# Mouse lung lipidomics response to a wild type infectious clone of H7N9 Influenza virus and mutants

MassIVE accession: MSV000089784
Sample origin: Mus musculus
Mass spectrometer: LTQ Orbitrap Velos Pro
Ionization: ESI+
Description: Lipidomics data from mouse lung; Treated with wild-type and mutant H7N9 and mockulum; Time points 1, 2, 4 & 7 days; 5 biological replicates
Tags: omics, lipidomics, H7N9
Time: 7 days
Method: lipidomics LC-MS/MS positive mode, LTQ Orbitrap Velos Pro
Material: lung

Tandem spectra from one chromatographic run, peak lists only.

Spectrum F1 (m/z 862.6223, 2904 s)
> 677.5598,8
> 665.1255,4
> 590.3671,4
> 589.1112,5
> 457.2803,5
> 355.3387,4
> 337.7576,5
> 328.3017,5
> 264.2691,14
> 251.1194,4
> 207.9976,21
> 201.0378,4
> 188.9300,4
> 184.0730,100
> 164.7980,4
> 164.2132,4
> 133.0465,5

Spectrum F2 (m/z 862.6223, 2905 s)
> 845.6986,2
> 844.7094,100
> 700.5170,2
> 677.6387,13
> 538.5865,13
> 520.5688,42

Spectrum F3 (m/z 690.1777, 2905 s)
> 672.7739,15
> 671.5725,11
> 549.4752,8
> 548.6012,7
> 449.1477,2
> 431.2222,3
> 375.0809,40
> 374.0563,31
> 373.0886,65
> 372.0894,19
> 371.0674,15
> 359.0457,17
> 358.0084,22
> 357.0382,43
> 356.0338,15
> 355.0298,8
> 184.9890,7
> 184.0173,100

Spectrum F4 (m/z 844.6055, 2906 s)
> 627.5335,6
> 520.5082,7
> 504.5131,6
> 502.4972,4
> 490.4975,3
> 341.3047,7
> 282.2790,12
> 264.2684,100
> 256.2633,3
> 252.2683,13
> 184.0730,4

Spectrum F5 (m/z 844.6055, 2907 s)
> 682.5668,4
> 659.7390,3
> 628.3199,3
> 627.5505,100
> 520.5365,49
> 504.5300,9
> 502.5179,48
> 490.5209,3
> 341.3214,2
> 264.2470,40

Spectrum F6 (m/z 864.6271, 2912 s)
> 847.7887,2
> 846.6920,100
> 806.6006,6
> 801.1528,18
> 779.6835,3
> 702.6187,2
> 679.6078,19
> 563.0762,4
> 540.6160,7
> 539.6172,4
> 522.5801,17
> 521.6168,10
> 520.5803,8
> 183.9977,14

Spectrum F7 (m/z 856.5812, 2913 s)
> 838.6649,4
> 769.5381,14
> 671.5763,20
> 570.4785,2
> 184.0003,100

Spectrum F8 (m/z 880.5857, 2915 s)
> 863.7556,8
> 862.6962,22
> 835.6285,6
> 822.6799,8
> 821.6559,32
> 820.5760,5
> 817.4478,6
> 804.7391,4
> 799.7405,6
> 794.5521,19
> 793.5098,100
> 715.4438,4
> 697.5656,5
> 695.4951,9
> 636.5066,5
> 607.5259,5
> 575.5737,5
> 183.9869,54

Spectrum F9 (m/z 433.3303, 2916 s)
> 415.4896,12
> 345.0412,11
> 343.0829,6
> 322.9279,37
> 321.9265,5
> 320.9662,47
> 318.9360,7
> 307.2047,20
> 293.1530,29
> 289.1142,92
> 275.1174,100
> 210.9799,7
> 209.0146,5
> 148.9917,22
> 141.0523,66
> 127.0864,61
> 99.1244,17
> 85.0932,32

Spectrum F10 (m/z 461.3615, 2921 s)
> 443.3472,10
> 416.2914,4
> 405.3024,2
> 357.1278,9
> 355.1939,3
> 321.2197,34
> 307.1308,37
> 303.1622,82
> 289.1400,100
> 288.0025,6
> 167.0905,4
> 155.0847,59
> 148.9516,18
> 141.0576,69
> 113.0950,5
> 99.0928,34
> 85.1190,27
> 83.0592,6

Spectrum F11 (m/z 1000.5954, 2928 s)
> 982.6666,100
> 964.8243,29
> 954.9384,19
> 941.7457,38
> 940.8871,20
> 901.8146,20
> 864.7651,18
> 861.6251,26
> 854.8030,16
> 842.6873,17
> 806.6643,27
> 727.5684,22
> 722.8988,20
> 715.8049,19
> 707.8137,26
> 631.7277,19
> 608.7316,18
> 550.4540,34

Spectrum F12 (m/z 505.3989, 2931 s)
> 497.0632,21
> 489.1776,19
> 488.4701,35
> 487.4778,95
> 486.4786,18
> 475.5065,12
> 469.4036,15
> 460.3184,100
> 459.4323,28
> 447.5153,16
> 445.3707,22
> 442.3763,16
> 431.2547,10
> 417.0995,15
> 374.8432,12
> 283.0796,28
> 281.0382,13
> 264.2598,10

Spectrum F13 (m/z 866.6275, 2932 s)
> 659.4199,2
> 603.5327,20
> 481.9312,3
> 422.7894,3
> 409.1209,3
> 373.2125,2
> 349.7681,2
> 272.7810,2
> 259.0119,3
> 203.9438,3
> 185.0769,13
> 184.0730,100
> 166.0620,4
> 125.0000,3
> 116.1058,2
> 102.9701,2

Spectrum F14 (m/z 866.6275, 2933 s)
> 848.5917,11
> 808.6665,5
> 806.6177,2
> 803.4426,2
> 756.6212,4
> 681.6241,13
> 603.5988,100
> 565.2433,2

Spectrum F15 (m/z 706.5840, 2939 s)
> 187.0808,3
> 186.0775,25
> 185.0767,33
> 184.0731,100
> 124.9997,3

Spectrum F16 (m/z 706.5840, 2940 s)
> 688.6312,20
> 186.9915,5
> 186.0201,35
> 184.9897,44
> 184.0138,100

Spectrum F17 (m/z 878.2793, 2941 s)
> 819.6471,6
> 815.2098,43
> 814.5918,13
> 593.2819,4
> 577.0574,12
> 519.1327,9
> 503.1119,28
> 445.1285,26
> 429.0973,26
> 389.1198,3
> 371.1478,35
> 355.6605,5
> 355.0564,100
> 340.9963,9
> 297.0420,4
> 281.0690,20
> 266.9561,8
> 223.1234,2

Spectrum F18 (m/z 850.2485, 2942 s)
> 815.1909,100
> 813.7880,5
> 799.3502,2
> 593.0842,3
> 577.0647,13
> 519.2998,6
> 503.1476,17
> 445.1709,18
> 429.0986,15
> 371.0909,18
> 355.0905,58
> 341.0253,7
> 297.0879,3
> 281.0446,11
> 267.0811,5

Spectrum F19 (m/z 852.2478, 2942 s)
> 817.0916,100
> 815.6260,4
> 793.4821,4
> 579.2056,8
> 505.1212,8
> 503.1769,4
> 447.1394,8
> 446.2055,5
> 445.1859,7
> 431.1956,6
> 429.1533,5
> 373.1301,7
> 371.1431,7
> 357.0468,20
> 356.0616,14
> 355.0880,26
> 341.1060,4
> 281.0683,8

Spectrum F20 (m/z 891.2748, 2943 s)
> 873.7936,67
> 872.9257,100
> 864.4119,26
> 859.6501,31
> 857.6149,47
> 831.6934,21
> 815.5808,34
> 803.7845,27
> 786.4153,21
> 762.7897,23
> 709.0105,22
> 705.5872,28
> 692.5084,27
> 629.6135,37
> 628.6163,52
> 627.7074,78
> 567.4304,21
> 184.0530,27

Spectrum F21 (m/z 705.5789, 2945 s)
> 186.0774,11
> 185.0766,26
> 184.0730,100
> 124.9997,4

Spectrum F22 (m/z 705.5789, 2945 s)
> 687.6315,18
> 186.0062,14
> 185.0293,30
> 184.0420,100

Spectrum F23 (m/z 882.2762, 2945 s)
> 819.2839,100
> 818.2648,14
> 507.1952,13
> 505.1920,13
> 448.2945,13
> 447.1275,20
> 446.2395,12
> 431.1969,16
> 373.2047,12
> 372.0172,12
> 359.1487,12
> 358.1420,35
> 357.0800,67
> 356.0732,39
> 355.1988,38
> 343.0585,12
> 283.0612,21
> 184.0339,26

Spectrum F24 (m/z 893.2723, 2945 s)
> 874.7188,100
> 861.9222,21
> 847.7996,11
> 845.1624,26
> 829.8760,50
> 812.8621,16
> 806.5931,20
> 728.1963,32
> 725.5649,18
> 714.6298,21
> 628.9595,18
> 609.3542,24
> 534.1398,12
> 532.3738,15
> 521.3265,18
> 417.4455,20
> 373.0264,11
> 265.2153,15

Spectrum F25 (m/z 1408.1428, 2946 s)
> 888.7349,55
> 887.7709,69
> 886.7206,30
> 719.7491,3
> 718.6508,4
> 705.6489,56
> 704.6627,100
> 703.6399,60
> 686.6768,3
> 685.7769,2

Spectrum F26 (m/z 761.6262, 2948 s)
> 744.5754,11
> 743.5342,65
> 717.5159,6
> 703.3380,8
> 702.3578,38
> 684.5667,5
> 621.7820,5
> 620.6165,11
> 578.6475,7
> 576.5529,11
> 575.5749,9
> 506.1023,9
> 505.0338,6
> 502.4723,5
> 432.1367,7
> 281.1068,6
> 184.9501,10
> 183.9561,100

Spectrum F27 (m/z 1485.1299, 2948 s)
> 966.5609,2
> 965.7150,100
> 964.8057,14
> 963.6669,4
> 796.6675,8
> 782.6295,79
> 781.6763,9
> 780.6354,4
> 717.6769,2
> 705.6873,3
> 704.6488,6
> 703.6223,50

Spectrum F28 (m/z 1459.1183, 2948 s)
> 939.6985,100
> 770.6610,9
> 756.6206,80
> 717.6929,4
> 703.6426,52

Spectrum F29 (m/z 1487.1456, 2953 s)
> 1428.0487,3
> 968.4506,3
> 967.6913,84
> 966.7028,100
> 965.6990,45
> 887.7408,3
> 798.6187,5
> 797.6416,8
> 796.6093,5
> 784.6047,55
> 783.6359,89
> 782.6210,48
> 757.6097,3
> 718.7050,4
> 705.6377,28
> 704.6300,54
> 703.6326,31
> 686.7274,3

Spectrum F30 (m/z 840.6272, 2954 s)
> 822.6871,14
> 821.7657,5
> 783.2288,2
> 782.6130,67
> 781.6328,6
> 780.7426,2
> 657.6362,2
> 655.6143,100
> 654.6457,11
> 653.5914,7
> 554.3577,3
> 184.0072,60

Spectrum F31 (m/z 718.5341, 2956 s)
> 700.5645,4
> 659.5634,22
> 535.5539,14
> 185.0096,2
> 184.0230,100

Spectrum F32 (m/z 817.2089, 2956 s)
> 796.3442,6
> 741.4427,6
> 683.7075,5
> 575.8596,6
> 518.2773,6
> 468.5497,6
> 467.9724,6
> 301.2083,5
> 270.0577,6
> 219.1435,6
> 185.0770,7
> 184.0730,100
> 120.8391,5

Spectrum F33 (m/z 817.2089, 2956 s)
> 800.5850,14
> 799.7208,82
> 798.7843,100
> 781.8583,14
> 773.4543,9
> 757.6727,14
> 676.6913,9
> 675.7291,34
> 674.6567,9
> 632.7373,12
> 631.6801,10
> 518.3388,11
> 402.4407,13
> 400.4203,18
> 399.4133,11
> 357.2281,10
> 355.1437,18
> 184.0278,39

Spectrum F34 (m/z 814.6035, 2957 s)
> 797.7703,3
> 796.6578,22
> 756.5885,44
> 755.5980,3
> 674.1626,3
> 673.5493,100
> 630.6007,3
> 629.6053,98
> 628.6548,10
> 627.6955,9
> 544.4585,4
> 184.0459,10

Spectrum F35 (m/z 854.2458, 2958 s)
> 819.0983,100
> 817.3795,5
> 579.4124,6
> 507.2139,4
> 505.2781,9
> 448.1365,6
> 447.1314,8
> 433.0984,5
> 431.1990,5
> 373.1439,12
> 372.1509,4
> 371.1320,5
> 359.0825,6
> 358.0561,14
> 357.0471,23
> 356.1358,9
> 355.1065,12
> 283.0780,5

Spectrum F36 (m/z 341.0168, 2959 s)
> 341.0179,100
> 324.9869,38
> 91.0574,1

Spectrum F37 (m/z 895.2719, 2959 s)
> 877.8688,69
> 876.9779,100
> 865.5511,17
> 860.3785,15
> 859.5945,29
> 836.6747,51
> 835.4388,75
> 721.6536,36
> 710.6478,19
> 635.5538,23
> 632.8366,21
> 599.5281,15
> 523.2584,22
> 446.0826,26
> 430.1477,16
> 356.1547,18
> 355.1293,25
> 341.0993,18

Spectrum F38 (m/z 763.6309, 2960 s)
> 754.5127,3
> 746.6677,4
> 745.5959,20
> 727.7590,3
> 705.6727,2
> 704.6316,7
> 686.7061,2
> 682.5139,3
> 666.6364,3
> 623.6448,7
> 622.6006,30
> 579.8376,3
> 578.5635,100
> 577.6895,7
> 501.3351,2
> 183.9902,20

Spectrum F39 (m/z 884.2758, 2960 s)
> 866.7601,43
> 865.6606,39
> 821.2760,100
> 820.6586,35
> 627.7216,28
> 507.1070,25
> 449.2320,25
> 433.1634,20
> 431.1928,23
> 375.1671,30
> 373.0914,23
> 359.1794,53
> 358.0982,54
> 357.1510,84
> 356.1021,32
> 355.0847,23
> 283.0720,21
> 184.0456,25

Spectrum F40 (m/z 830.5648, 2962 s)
> 812.7219,13
> 811.7306,5
> 771.5221,11
> 770.5482,30
> 769.6808,4
> 646.5937,4
> 645.5496,4
> 183.9954,100

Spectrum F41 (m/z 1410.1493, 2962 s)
> 186.0776,11
> 185.0766,23
> 184.0730,100
> 124.9999,4

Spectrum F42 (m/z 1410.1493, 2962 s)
> 890.7117,36
> 889.7561,89
> 888.7216,73
> 887.7675,32
> 886.8481,8
> 720.6595,2
> 719.7640,3
> 718.6909,3
> 707.6771,33
> 706.6608,87
> 705.6713,100
> 704.6749,75
> 703.7672,34
> 687.6299,5
> 367.3552,2

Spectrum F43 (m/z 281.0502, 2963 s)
> 267.2580,15
> 265.1821,38
> 263.2789,100
> 253.0682,8
> 245.1973,38
> 239.2766,16
> 235.2542,20
> 223.1742,16
> 221.1496,34
> 211.1515,10
> 207.1424,28
> 205.0582,8
> 193.2300,19
> 187.1626,19
> 184.1114,15
> 169.1217,25
> 163.1387,7
> 149.1678,9

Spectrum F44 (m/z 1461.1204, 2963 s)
> 1402.2291,5
> 942.3660,4
> 941.6605,84
> 940.6769,100
> 939.6667,41
> 772.6708,5
> 771.6411,11
> 770.6619,6
> 758.6230,54
> 757.6010,80
> 756.6058,41
> 718.6969,3
> 705.5847,30
> 704.6028,59
> 703.6180,36
> 686.7473,2
> 685.6874,2

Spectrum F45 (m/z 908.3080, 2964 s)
> 891.9172,19
> 890.7234,100
> 889.7034,60
> 873.8760,14
> 872.8563,37
> 850.6627,15
> 849.7664,27
> 848.7100,36
> 832.5659,21
> 726.7998,16
> 725.7111,71
> 635.5797,14
> 621.5438,15
> 603.6378,47
> 593.4703,31
> 431.0012,14
> 429.1801,16
> 184.0419,32

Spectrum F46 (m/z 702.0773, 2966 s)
> 684.6719,3
> 683.7128,13
> 643.4847,14
> 642.5260,100
> 518.5120,5
> 500.6730,4
> 184.0399,46

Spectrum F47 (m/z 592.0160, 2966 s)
> 575.3550,20
> 574.5103,100
> 573.4596,61
> 556.5670,18
> 555.5234,33
> 536.4312,18
> 535.3237,22
> 532.4122,18
> 529.3288,18
> 341.2123,31
> 335.2798,73
> 265.1963,91
> 253.2141,32
> 239.2006,52
> 238.0898,18
> 184.1119,24
> 181.0692,18
> 137.0965,26

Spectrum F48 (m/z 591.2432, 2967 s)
> 574.3936,22
> 573.5591,100
> 572.5484,24
> 568.1324,17
> 531.4160,19
> 510.5576,12
> 482.4290,16
> 475.5077,15
> 463.4749,16
> 389.3111,12
> 364.1605,18
> 265.2016,32
> 257.3160,20
> 253.2304,29
> 247.2758,14
> 239.1985,24
> 184.1552,35
> 179.1344,15

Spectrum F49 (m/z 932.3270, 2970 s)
> 915.7795,39
> 915.0774,52
> 901.5237,25
> 898.3916,13
> 875.6891,13
> 869.7352,15
> 856.7361,16
> 704.6858,21
> 628.7130,100
> 521.8514,19
> 482.5085,13
> 449.2224,15
> 441.1732,18
> 412.2874,19
> 348.1907,18
> 317.1007,14
> 287.9815,19
> 286.9716,44

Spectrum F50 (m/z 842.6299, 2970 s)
> 825.7108,13
> 824.6801,77
> 823.6566,17
> 810.8204,6
> 806.8839,12
> 784.6362,100
> 783.6531,24
> 782.6200,10
> 659.5334,6
> 657.6455,78
> 656.6034,15
> 655.6495,11
> 651.5916,6
> 643.6661,8
> 627.6469,10
> 572.4905,13
> 185.0194,9
> 183.9828,62

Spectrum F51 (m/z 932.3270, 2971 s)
> 914.7504,91
> 913.8762,36
> 896.6874,9
> 888.9585,12
> 887.7209,9
> 874.6401,13
> 873.7300,14
> 872.8643,12
> 848.9955,9
> 824.0796,7
> 703.6057,54
> 627.5908,100
> 583.6160,9
> 562.3849,9
> 348.1779,17
> 287.9792,9
> 286.9573,14
> 269.2655,7

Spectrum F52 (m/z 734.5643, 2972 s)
> 716.6071,8
> 675.4913,15
> 577.6093,2
> 551.5087,12
> 184.9740,3
> 183.9986,100

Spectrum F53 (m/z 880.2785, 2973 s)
> 817.1620,100
> 579.1050,25
> 505.1793,33
> 503.2166,17
> 447.2987,15
> 446.1049,14
> 445.1941,17
> 431.1476,19
> 429.1994,54
> 373.2387,11
> 372.1533,25
> 371.1351,23
> 357.0856,76
> 356.1451,42
> 355.0620,94
> 341.1934,19
> 283.1604,21
> 281.1213,30

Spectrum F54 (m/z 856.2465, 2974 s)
> 838.6635,3
> 837.7554,3
> 821.2631,59
> 820.4882,16
> 797.5736,4
> 796.5812,9
> 671.6829,8
> 507.1459,4
> 449.1148,5
> 447.1082,4
> 373.2241,5
> 360.0250,3
> 359.0911,11
> 358.0649,8
> 357.1411,10
> 356.0829,4
> 283.0428,3
> 184.0239,100

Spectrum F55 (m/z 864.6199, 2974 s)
> 847.8010,13
> 846.6283,100
> 828.6978,11
> 806.6406,70
> 805.5889,22
> 804.4746,27
> 801.7196,8
> 783.7698,10
> 782.8033,7
> 679.6904,80
> 653.5784,6
> 623.5623,11
> 563.3378,6
> 502.3334,11
> 429.2081,6
> 402.3782,11
> 400.3013,7
> 183.9919,19

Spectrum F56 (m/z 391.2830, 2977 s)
> 374.4030,2
> 373.3723,13
> 279.9613,3
> 279.1129,93
> 261.0030,21
> 166.9825,17
> 148.9962,100
> 113.0878,36

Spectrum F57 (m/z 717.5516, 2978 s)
> 699.6168,24
> 658.5443,28
> 576.6697,2
> 534.6418,6
> 198.1162,2
> 184.0203,100

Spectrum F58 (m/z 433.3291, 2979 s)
> 416.3153,3
> 415.3406,12
> 414.3375,8
> 398.3090,2
> 397.3010,3
> 363.0248,6
> 362.0290,2
> 361.0245,3
> 345.0097,5
> 322.9149,2
> 320.9189,5
> 212.9458,3
> 210.9494,24
> 208.9524,19
> 184.0745,3
> 149.0231,39
> 109.1015,4
> 98.9841,100

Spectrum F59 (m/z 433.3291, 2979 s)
> 416.3004,20
> 415.2922,71
> 414.3645,29
> 398.4290,9
> 397.4203,11
> 388.2613,5
> 345.0648,12
> 342.9325,7
> 322.9854,32
> 320.9103,41
> 307.1948,25
> 293.0938,28
> 289.0930,100
> 275.0456,100
> 148.9380,22
> 141.0365,63
> 127.0220,62
> 85.0551,29

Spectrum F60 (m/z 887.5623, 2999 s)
> 869.8431,14
> 869.0770,4
> 827.6849,4
> 805.6719,7
> 725.6659,8
> 704.6920,39
> 703.6926,4
> 702.8042,5
> 628.4464,4
> 627.6182,100
> 395.3568,3
> 343.2868,4
> 341.3960,4
> 269.2179,3
